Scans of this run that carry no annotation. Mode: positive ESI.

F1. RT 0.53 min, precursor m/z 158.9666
153.9624 : 10; 152.9966 : 3; 149.0955 : 3; 146.9665 : 5; 143.9769 : 5; 142.1234 : 5; 142.0885 : 3; 140.0712 : 6; 137.9469 : 3; 135.9442 : 10; 135.0392 : 5; 131.0902 : 5; 131.0018 : 3; 128.9494 : 13; 125.9613 : 4; 124.9986 : 8; 117.9599 : 3; 116.9720 : 3; 116.0719 : 6; 115.9781 : 2; 114.9719 : 9; 113.9653 : 3; 110.9756 : 4; 106.9905 : 5; 101.0584 : 5; 100.0754 : 100; 97.9649 : 5; 97.0101 : 4; 90.9476 : 8; 89.9409 : 3; 86.0856 : 4; 78.9965 : 3

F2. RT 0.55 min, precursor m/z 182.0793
182.0795 : 100; 179.0025 : 5; 177.9815 : 11; 173.9790 : 9; 162.0312 : 7; 159.9684 : 28; 152.0034 : 11; 147.0912 : 5; 141.9602 : 11; 139.0881 : 6; 138.1007 : 8; 137.0950 : 6; 134.0982 : 8; 131.9740 : 14; 125.9574 : 8; 122.0702 : 5; 122.0468 : 6; 121.1060 : 5; 115.9785 : 9; 113.9644 : 15; 97.0609 : 6; 95.0622 : 5

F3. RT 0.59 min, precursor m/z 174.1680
174.1689 : 23; 164.0636 : 2; 164.0214 : 1; 159.0795 : 1; 158.1456 : 1; 157.1433 : 13; 156.1382 : 100; 155.9698 : 3; 150.0122 : 4; 133.9709 : 1; 131.1184 : 2; 128.0703 : 1; 128.0243 : 2; 127.0698 : 1; 127.0355 : 2; 126.9975 : 1; 122.0172 : 2; 118.0261 : 1; 114.0893 : 5; 111.0004 : 1; 103.0941 : 1; 98.9819 : 1; 95.0501 : 1; 89.1076 : 2; 86.0672 : 1; 85.0646 : 15; 83.0997 : 2

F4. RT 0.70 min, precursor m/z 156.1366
156.1357 : 100; 151.0347 : 6; 125.0022 : 4; 116.9769 : 6; 106.9921 : 5; 99.0041 : 4; 85.0622 : 5

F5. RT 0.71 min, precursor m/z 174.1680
174.1672 : 12; 167.9569 : 1; 157.1426 : 10; 156.1385 : 100; 155.0008 : 1; 153.0277 : 1; 152.0186 : 1; 151.0173 : 2; 150.0185 : 2; 137.0450 : 1; 132.0976 : 1; 131.9375 : 1; 127.0758 : 1; 114.0909 : 3; 113.1014 : 1; 112.9544 : 1; 102.0890 : 4; 89.1065 : 2; 85.0646 : 8; 84.9619 : 1

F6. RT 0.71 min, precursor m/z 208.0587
208.0603 : 11; 202.0188 : 3; 200.9998 : 6; 190.1040 : 5; 190.0499 : 20; 189.1650 : 4; 184.9698 : 4; 183.9764 : 7; 167.9993 : 6; 162.0544 : 100; 159.0036 : 6; 156.9764 : 5; 145.0465 : 5; 144.0426 : 14; 134.0785 : 7; 134.0570 : 7; 130.0827 : 5; 123.0429 : 4; 114.0154 : 8; 90.9740 : 7; 84.9601 : 9

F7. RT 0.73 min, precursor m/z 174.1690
174.1678 : 19; 171.0400 : 1; 165.0699 : 1; 157.1410 : 12; 156.1380 : 100; 156.1008 : 1; 150.0104 : 2; 132.1460 : 1; 128.9920 : 1; 115.0825 : 2; 115.0284 : 1; 114.0905 : 5; 102.0902 : 2; 89.1066 : 2; 86.0685 : 2; 85.0645 : 3

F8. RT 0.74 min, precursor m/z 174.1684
174.1701 : 27; 162.0309 : 1; 160.0507 : 1; 157.1407 : 14; 156.1377 : 100; 151.9433 : 1; 150.0141 : 4; 144.9654 : 1; 136.9325 : 2; 134.9939 : 1; 130.0451 : 1; 114.0918 : 7; 102.0905 : 2; 90.1117 : 1; 89.1064 : 1; 86.0696 : 1; 85.0635 : 8

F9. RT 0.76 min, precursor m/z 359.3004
350.2200 : 5; 343.1250 : 8; 313.2147 : 4; 296.9813 : 4; 279.0121 : 6; 262.0023 : 5; 257.0336 : 7; 224.1116 : 5; 222.0328 : 6; 215.1167 : 4; 197.0151 : 5; 195.1386 : 7; 192.9140 : 5; 176.1164 : 6; 174.1694 : 24; 173.1675 : 100; 173.1196 : 5; 172.9214 : 6; 171.0282 : 5; 165.1171 : 4; 163.0744 : 4; 156.1388 : 32; 152.0555 : 5; 145.1028 : 8; 135.0396 : 4; 107.0413 : 5; 102.0946 : 6; 95.0828 : 4

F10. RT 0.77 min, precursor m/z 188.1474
188.1476 : 13; 181.9540 : 1; 176.0578 : 3; 172.9559 : 1; 171.0782 : 2; 170.1311 : 5; 169.1363 : 8; 163.9066 : 2; 159.9689 : 2; 158.9972 : 4; 146.1333 : 11; 145.1324 : 100; 144.8650 : 1; 144.0324 : 1; 134.0075 : 1; 131.1177 : 12; 130.0528 : 2; 129.1085 : 3; 128.1069 : 77; 128.0841 : 2; 125.0987 : 1; 119.9755 : 2; 114.9582 : 2; 114.0900 : 2; 113.1070 : 2; 86.0956 : 28; 84.9623 : 1; 74.9571 : 2

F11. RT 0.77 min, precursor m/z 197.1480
197.1480 : 34; 194.1032 : 3; 190.0039 : 7; 178.1344 : 27; 176.1135 : 5; 175.9998 : 3; 174.9740 : 7; 169.9548 : 4; 168.1023 : 8; 165.0261 : 3; 159.0165 : 3; 156.9691 : 6; 155.0407 : 3; 147.0805 : 4; 118.9238 : 5; 113.0912 : 12; 112.9742 : 3; 112.1258 : 5; 112.0867 : 88; 111.0587 : 3; 110.0712 : 5; 97.0066 : 3; 96.0639 : 5; 95.0602 : 100; 85.0654 : 3; 81.0704 : 5

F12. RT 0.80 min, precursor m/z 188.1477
188.1464 : 21; 181.9550 : 5; 181.0312 : 1; 177.0143 : 3; 170.0620 : 1; 169.1410 : 3; 163.9395 : 2; 159.9657 : 1; 154.0358 : 1; 151.0702 : 1; 146.1363 : 6; 146.1180 : 3; 145.1329 : 100; 144.9883 : 1; 136.9494 : 1; 131.9761 : 2; 130.1122 : 1; 129.1104 : 6; 128.1556 : 1; 128.1065 : 51; 128.0697 : 3; 127.1225 : 4; 127.0939 : 2; 118.9838 : 1; 116.0036 : 2; 114.0902 : 5; 105.9389 : 2; 87.0985 : 2; 86.0960 : 50

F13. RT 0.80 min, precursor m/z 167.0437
167.0443 : 100; 162.0089 : 16; 149.9720 : 4; 145.0314 : 6; 143.9970 : 18; 140.0354 : 36; 125.9828 : 29; 122.0221 : 4; 121.0403 : 3; 120.9794 : 12; 120.0811 : 15; 108.0428 : 4; 102.9678 : 7; 84.9605 : 53

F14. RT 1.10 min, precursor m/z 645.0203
633.2826 : 50; 622.0573 : 93; 619.2264 : 43; 607.5679 : 45; 604.0226 : 40; 574.8110 : 45; 517.0242 : 86; 506.0120 : 69; 480.9401 : 60; 478.9298 : 43; 430.4975 : 52; 405.8917 : 45; 405.3448 : 50; 400.9141 : 74; 399.8503 : 88; 396.4451 : 57; 394.4811 : 57; 393.1601 : 45; 388.9565 : 43; 385.8546 : 62; 383.1043 : 40; 376.9684 : 76; 359.9161 : 60; 357.2284 : 48; 349.2275 : 50; 330.0334 : 71; 323.9055 : 52; 318.9290 : 55; 293.1170 : 60; 292.0294 : 60; 286.9629 : 69; 267.7916 : 52; 244.8693 : 52; 235.0692 : 100; 205.0336 : 38; 186.9549 : 38

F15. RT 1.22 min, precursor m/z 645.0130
642.9703 : 50; 641.4842 : 61; 628.0184 : 50; 601.4325 : 50; 577.9188 : 58; 564.9972 : 100; 563.1910 : 56; 539.0087 : 72; 524.1761 : 58; 519.7289 : 92; 516.0677 : 61; 487.0446 : 56; 485.0129 : 44; 482.8964 : 53; 481.1547 : 47; 465.0585 : 78; 441.9590 : 81; 441.1590 : 50; 433.4536 : 72; 420.9416 : 47; 410.0085 : 67; 368.2200 : 50; 348.0082 : 89; 337.0712 : 50; 276.0115 : 44; 264.8963 : 47; 241.1882 : 75; 239.1391 : 58; 238.8212 : 56; 217.0006 : 56; 162.0216 : 100; 149.0259 : 81

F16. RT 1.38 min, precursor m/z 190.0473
190.0498 : 100; 184.1316 : 12; 184.0630 : 9; 178.9827 : 9; 170.9537 : 5; 167.0663 : 7; 167.0476 : 11; 166.9950 : 6; 165.1593 : 6; 163.0594 : 16; 162.0575 : 52; 162.0098 : 6; 155.9789 : 6; 152.9474 : 8; 149.9692 : 8; 144.0018 : 7; 133.1041 : 8; 131.0705 : 8; 125.9855 : 9; 115.9966 : 8; 115.9715 : 8; 99.0469 : 9; 84.9613 : 5; 84.0774 : 6; 76.9692 : 5

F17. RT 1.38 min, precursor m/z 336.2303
333.1901 : 16; 332.9436 : 19; 331.2278 : 22; 330.9267 : 37; 328.1580 : 16; 319.1993 : 18; 319.1759 : 23; 316.1602 : 20; 313.2104 : 21; 301.0088 : 16; 291.9890 : 32; 266.8650 : 23; 264.1578 : 21; 255.0437 : 24; 245.0221 : 23; 243.0130 : 42; 206.1169 : 100; 204.9971 : 16; 202.0941 : 32; 197.8698 : 19; 197.0752 : 17; 184.1244 : 32; 182.9913 : 35; 170.1620 : 24; 155.0049 : 27; 138.0586 : 28; 89.0630 : 25

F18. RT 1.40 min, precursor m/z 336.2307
334.1914 : 10; 333.9612 : 10; 331.2104 : 34; 320.1525 : 17; 319.9213 : 14; 319.1890 : 23; 318.9784 : 17; 294.0571 : 15; 289.0431 : 17; 275.0486 : 12; 262.0188 : 20; 260.0802 : 16; 219.0218 : 11; 212.9557 : 11; 212.0502 : 16; 210.9541 : 17; 206.9761 : 10; 206.1189 : 100; 191.0257 : 13; 182.0828 : 12; 175.0273 : 20; 168.1058 : 15; 149.0615 : 11; 127.0430 : 12

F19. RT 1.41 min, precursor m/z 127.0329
121.9892 : 14; 114.0259 : 17; 111.9952 : 28; 109.0308 : 19; 102.9716 : 23; 97.0313 : 22; 96.0838 : 19; 84.9616 : 100

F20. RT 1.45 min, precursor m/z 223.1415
223.1419 : 100; 217.9635 : 8; 216.9533 : 7; 206.0653 : 6; 205.1134 : 7; 198.9457 : 10; 197.0388 : 6; 197.0157 : 8; 185.0895 : 9; 184.9758 : 6; 176.9942 : 7; 174.9844 : 6; 173.0152 : 7; 170.9649 : 10; 165.0677 : 9; 164.0698 : 7; 163.0418 : 6; 141.9599 : 6; 137.0905 : 7; 134.9436 : 9; 131.9718 : 8; 130.0673 : 7

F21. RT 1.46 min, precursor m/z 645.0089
645.0117 : 100; 631.4888 : 29; 622.0152 : 37; 605.4901 : 28; 580.8906 : 29; 557.4513 : 34; 552.9095 : 32; 542.4439 : 32; 527.5618 : 26; 525.4510 : 37; 514.8348 : 40; 499.9086 : 32; 494.1420 : 40; 494.0459 : 35; 480.2980 : 54; 461.9811 : 48; 460.9083 : 45; 454.1032 : 32; 451.1475 : 45; 450.3531 : 40; 433.5066 : 42; 413.9378 : 48; 409.9776 : 48; 407.3702 : 28; 402.9319 : 29; 394.9630 : 31; 393.8912 : 43; 378.9004 : 31; 377.3734 : 52; 331.2248 : 25; 316.9840 : 34; 304.1937 : 26; 295.9032 : 81; 294.9403 : 43; 254.1018 : 28; 240.9001 : 48

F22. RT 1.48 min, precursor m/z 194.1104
188.9266 : 55; 163.0572 : 79; 148.9873 : 70; 136.9203 : 94; 136.0478 : 100; 136.0312 : 58; 135.0463 : 61; 133.0589 : 76; 102.9717 : 79; 100.0762 : 70

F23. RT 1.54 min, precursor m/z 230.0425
230.0455 : 100; 225.0697 : 5; 207.0219 : 7; 191.0143 : 6; 187.9302 : 5; 185.1248 : 4; 174.0287 : 6; 160.0329 : 6; 155.1186 : 6; 144.0451 : 7; 139.1121 : 7; 118.9216 : 6; 118.0646 : 6; 110.1020 : 6; 105.0313 : 5

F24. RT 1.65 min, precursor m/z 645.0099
641.5021 : 55; 605.8842 : 47; 602.0161 : 40; 601.9348 : 68; 550.0852 : 45; 544.6942 : 53; 533.0261 : 47; 532.4542 : 80; 516.1902 : 58; 495.5286 : 65; 492.4659 : 53; 489.9822 : 100; 475.0502 : 47; 472.5295 : 40; 469.0173 : 60; 461.9552 : 53; 459.4665 : 80; 456.8831 : 42; 444.8531 : 50; 441.5345 : 53; 414.0021 : 70; 409.4840 : 47; 404.3850 : 68; 394.8222 : 42; 360.4324 : 68; 335.9981 : 68; 300.0210 : 73; 294.9740 : 42; 269.9376 : 45; 226.9381 : 42; 198.9664 : 73; 118.0787 : 55; 86.1007 : 53

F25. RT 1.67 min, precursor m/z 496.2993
496.2971 : 95; 494.2786 : 41; 493.2804 : 100; 487.1321 : 20; 477.2567 : 23; 467.1054 : 19; 466.2682 : 31; 465.1645 : 32; 454.3260 : 27; 453.1356 : 23; 395.1910 : 18; 386.0771 : 31; 384.4287 : 32; 367.0158 : 36; 366.8390 : 22; 350.1704 : 25; 350.1462 : 18; 348.9042 : 27; 338.9807 : 20; 328.9473 : 19; 322.0540 : 19; 282.0238 : 22; 261.1118 : 21; 261.0407 : 20; 254.0917 : 19; 236.0827 : 18; 229.1543 : 19; 218.1036 : 30; 200.0218 : 19; 179.0230 : 22; 155.1766 : 18; 155.1148 : 20; 140.0678 : 23; 129.1350 : 33; 105.0435 : 24; 103.0521 : 27

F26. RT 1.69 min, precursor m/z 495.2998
495.2974 : 100; 493.2877 : 33; 493.2288 : 10; 492.2380 : 9; 466.0711 : 9; 454.1110 : 9; 450.1808 : 10; 450.0459 : 12; 434.9125 : 13; 422.8056 : 9; 414.2833 : 9; 377.0221 : 10; 375.4119 : 8; 369.9287 : 9; 359.3112 : 11; 356.2235 : 10; 336.8939 : 10; 318.9352 : 12; 315.9738 : 10; 309.0294 : 8; 300.8233 : 10; 288.0995 : 8; 282.0339 : 9; 253.0867 : 16; 246.9223 : 8; 229.1957 : 12; 219.0708 : 11; 195.0581 : 9; 169.1308 : 13; 159.0808 : 9; 155.1170 : 17; 145.0460 : 11; 129.1496 : 10; 127.0535 : 8; 112.1132 : 8; 100.0669 : 11

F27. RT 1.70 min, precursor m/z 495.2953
495.3001 : 100; 493.2823 : 20; 475.1034 : 5; 467.2745 : 8; 467.0910 : 5; 465.1952 : 5; 455.9922 : 6; 453.9399 : 6; 447.9304 : 5; 433.5090 : 6; 423.7979 : 8; 419.2062 : 7; 373.9664 : 6; 371.4385 : 7; 348.9221 : 7; 331.1525 : 5; 326.8397 : 5; 323.8793 : 6; 304.0346 : 5; 303.1659 : 5; 299.0687 : 6; 294.1472 : 11; 286.9591 : 5; 265.0862 : 7; 263.0813 : 7; 258.9693 : 7; 249.0604 : 5; 244.9711 : 6; 212.1737 : 14; 205.0170 : 7; 156.1204 : 5; 155.1535 : 7; 155.1149 : 22; 119.0826 : 7; 116.0684 : 6; 115.0571 : 5

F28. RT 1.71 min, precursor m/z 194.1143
194.1180 : 100; 183.8487 : 6; 170.9553 : 5; 167.9625 : 5; 166.9899 : 7; 161.0294 : 10; 140.9977 : 7; 140.0466 : 9; 136.0464 : 5; 135.0422 : 17; 133.0886 : 10; 129.0223 : 10; 115.0730 : 7; 95.0577 : 8

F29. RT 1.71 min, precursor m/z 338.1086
338.1094 : 100; 336.2197 : 82; 336.1367 : 18; 328.9250 : 17; 320.2054 : 19; 309.1308 : 26; 298.1478 : 27; 293.0447 : 16; 283.9140 : 25; 277.0932 : 28; 273.0512 : 16; 266.0355 : 16; 242.0851 : 26; 219.0366 : 34; 217.0392 : 17; 206.1105 : 22; 190.9608 : 20; 183.1119 : 17; 178.1402 : 20; 173.0985 : 57; 164.9879 : 22; 159.0330 : 19; 149.0813 : 21

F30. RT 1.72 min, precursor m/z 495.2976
495.2980 : 100; 493.2829 : 26; 482.9347 : 7; 477.2216 : 4; 472.9528 : 5; 466.2684 : 7; 464.9831 : 6; 461.2529 : 7; 450.3022 : 4; 415.4157 : 6; 408.4202 : 5; 402.2625 : 5; 400.4548 : 5; 364.0062 : 6; 362.9527 : 6; 349.1526 : 5; 319.1983 : 5; 297.3142 : 5; 291.3281 : 5; 274.0127 : 5; 267.0937 : 6; 247.0526 : 7; 240.0747 : 6; 239.1080 : 6; 234.9686 : 4; 227.0333 : 4; 221.0682 : 5; 218.9942 : 6; 213.1803 : 6; 213.0399 : 4; 182.0748 : 4; 173.0023 : 6; 171.1463 : 6; 161.0583 : 5; 147.0439 : 5; 100.9370 : 6

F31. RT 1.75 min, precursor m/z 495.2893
493.2829 : 63; 493.0042 : 29; 478.2588 : 30; 476.2546 : 30; 464.2159 : 34; 453.1211 : 33; 445.7937 : 39; 441.7334 : 41; 439.0685 : 41; 419.1989 : 33; 417.4176 : 34; 413.1104 : 32; 406.7521 : 57; 377.0202 : 30; 351.1387 : 34; 350.8945 : 32; 337.2068 : 34; 337.1018 : 32; 333.9273 : 29; 322.1141 : 30; 292.9345 : 29; 259.0164 : 34; 240.1144 : 41; 239.0336 : 36; 229.1963 : 32; 214.1820 : 39; 169.1304 : 38; 161.0639 : 36; 155.1006 : 34; 152.0569 : 28; 140.0608 : 39; 129.1443 : 100; 121.0261 : 39; 117.0726 : 41; 112.1086 : 32; 107.0485 : 30

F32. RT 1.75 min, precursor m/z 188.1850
188.1846 : 30; 182.9486 : 6; 181.9505 : 8; 177.9835 : 8; 177.0211 : 8; 172.1601 : 6; 171.1587 : 33; 171.0922 : 5; 170.1530 : 100; 164.9921 : 10; 163.9366 : 7; 162.0525 : 18; 162.0131 : 5; 149.0245 : 8; 146.9589 : 16; 129.9607 : 9; 121.9651 : 5; 118.9438 : 8; 117.0230 : 11; 100.9324 : 8; 89.1063 : 5; 83.0860 : 9

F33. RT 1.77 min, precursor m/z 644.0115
644.0084 : 100; 642.1529 : 6; 616.1726 : 11; 614.3149 : 6; 607.1535 : 11; 596.7833 : 6; 584.3527 : 7; 544.0310 : 6; 530.9208 : 9; 510.5712 : 10; 508.8567 : 6; 504.4108 : 15; 454.8238 : 8; 451.1656 : 7; 445.8914 : 9; 436.8856 : 8; 425.3983 : 8; 385.0365 : 7; 382.0746 : 6; 357.2230 : 7; 337.0970 : 7; 325.9144 : 6; 299.0609 : 11; 236.9228 : 7; 230.0543 : 14

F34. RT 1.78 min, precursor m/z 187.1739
182.9503 : 3; 181.1172 : 3; 177.9796 : 4; 177.0014 : 4; 172.1563 : 2; 171.1610 : 15; 170.1538 : 100; 170.1207 : 4; 163.9348 : 8; 162.9793 : 4; 159.9071 : 4; 146.0961 : 3; 146.0280 : 4; 145.9311 : 3; 145.1305 : 3; 141.9587 : 4; 139.0076 : 6; 136.9507 : 3; 132.0836 : 4; 128.1007 : 4; 126.0523 : 9; 118.1110 : 5; 116.1078 : 5; 114.9692 : 6; 105.9373 : 3; 99.0803 : 15; 84.9615 : 3; 82.0614 : 4

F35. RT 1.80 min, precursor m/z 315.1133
315.1160 : 10; 313.1774 : 8; 304.1943 : 9; 303.1802 : 11; 293.1584 : 7; 284.1965 : 9; 277.1333 : 6; 270.9374 : 7; 266.9227 : 8; 263.0275 : 6; 258.9279 : 7; 231.0450 : 15; 228.9955 : 8; 221.9050 : 7; 199.1529 : 8; 188.0295 : 9; 182.9977 : 11; 180.0168 : 7; 173.1239 : 13; 150.0607 : 10; 149.0607 : 100; 116.0680 : 8; 106.0337 : 7; 102.0891 : 9; 95.0531 : 11; 84.0438 : 8

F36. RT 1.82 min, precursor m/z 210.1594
210.1618 : 100; 205.9245 : 3; 195.0343 : 4; 194.0625 : 3; 193.0073 : 5; 192.1456 : 9; 192.0529 : 3; 186.9616 : 3; 186.1237 : 4; 176.0435 : 5; 163.0794 : 4; 149.0687 : 7; 112.0866 : 27; 97.0989 : 3; 95.0595 : 28

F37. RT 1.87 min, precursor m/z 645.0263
602.0494 : 51; 599.8728 : 40; 580.7993 : 44; 569.6577 : 65; 566.9989 : 37; 540.9986 : 42; 540.1154 : 63; 510.8680 : 44; 509.1748 : 98; 505.9481 : 53; 498.9396 : 51; 496.5454 : 37; 493.8290 : 49; 492.8741 : 60; 488.4749 : 46; 478.9657 : 60; 472.8889 : 65; 463.5572 : 53; 435.8470 : 51; 434.9897 : 77; 375.6690 : 58; 375.0029 : 58; 372.0388 : 53; 358.9767 : 100; 355.9002 : 51; 350.9065 : 46; 337.9715 : 40; 314.0385 : 42; 292.9663 : 74; 284.0441 : 44; 255.9881 : 40; 252.9326 : 40

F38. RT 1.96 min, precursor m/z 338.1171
336.1909 : 100; 319.1985 : 80; 319.0912 : 53; 318.1275 : 51; 310.8908 : 36; 309.0960 : 49; 300.0365 : 47; 286.8431 : 38; 272.9948 : 36; 261.0026 : 36; 258.9245 : 58; 251.1757 : 53; 242.9166 : 60; 236.9623 : 40; 216.1122 : 42; 206.1195 : 53; 202.0130 : 53; 200.9698 : 58; 182.0807 : 40; 180.0797 : 38; 148.0748 : 51; 142.9037 : 53; 141.0981 : 49; 132.1154 : 78

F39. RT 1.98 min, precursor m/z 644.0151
644.0182 : 100; 641.1306 : 7; 633.2274 : 12; 622.0332 : 7; 620.8542 : 7; 587.9131 : 9; 583.4397 : 8; 578.8055 : 7; 559.1932 : 7; 550.9965 : 8; 519.4550 : 6; 517.1446 : 7; 500.9139 : 9; 486.5208 : 8; 481.4635 : 6; 477.4483 : 8; 471.9339 : 16; 461.9509 : 7; 437.3824 : 6; 429.9720 : 6; 428.9812 : 11; 424.0844 : 9; 423.2643 : 10; 422.7965 : 6; 409.2286 : 8; 403.9497 : 6; 399.0517 : 8; 391.9718 : 6; 373.0785 : 8; 367.1682 : 6; 293.0901 : 6; 263.9667 : 6; 246.9211 : 8; 244.9646 : 8; 215.0799 : 6; 144.0668 : 7

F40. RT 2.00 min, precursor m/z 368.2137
368.2172 : 100; 366.2465 : 9; 363.1252 : 8; 354.1846 : 8; 352.2346 : 11; 349.9694 : 7; 348.9385 : 8; 348.7806 : 8; 348.1498 : 7; 347.4218 : 11; 344.1201 : 9; 340.0175 : 9; 339.2203 : 7; 337.2130 : 13; 324.9470 : 7; 293.2292 : 10; 292.9300 : 14; 287.1247 : 8; 285.9529 : 7; 259.1931 : 9; 254.9289 : 8; 251.9266 : 8; 236.0298 : 9; 221.0685 : 8; 205.2017 : 9; 200.0133 : 10; 184.0873 : 9; 176.8938 : 7; 164.9801 : 8; 158.0618 : 11; 151.1222 : 9; 134.0947 : 10; 134.0126 : 7; 123.0804 : 7; 92.0656 : 10; 82.0519 : 8

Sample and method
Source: Homo sapiens
MS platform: impact
Preparation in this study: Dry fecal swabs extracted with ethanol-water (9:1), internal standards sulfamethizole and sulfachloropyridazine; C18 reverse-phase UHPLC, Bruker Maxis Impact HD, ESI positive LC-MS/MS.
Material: feces
Clinical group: healthy
Method: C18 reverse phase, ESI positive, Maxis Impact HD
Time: day 24
Extract: ethanol-water (9:1)
Title: Malawi Legume Study
Keywords: Stool, metabolomics
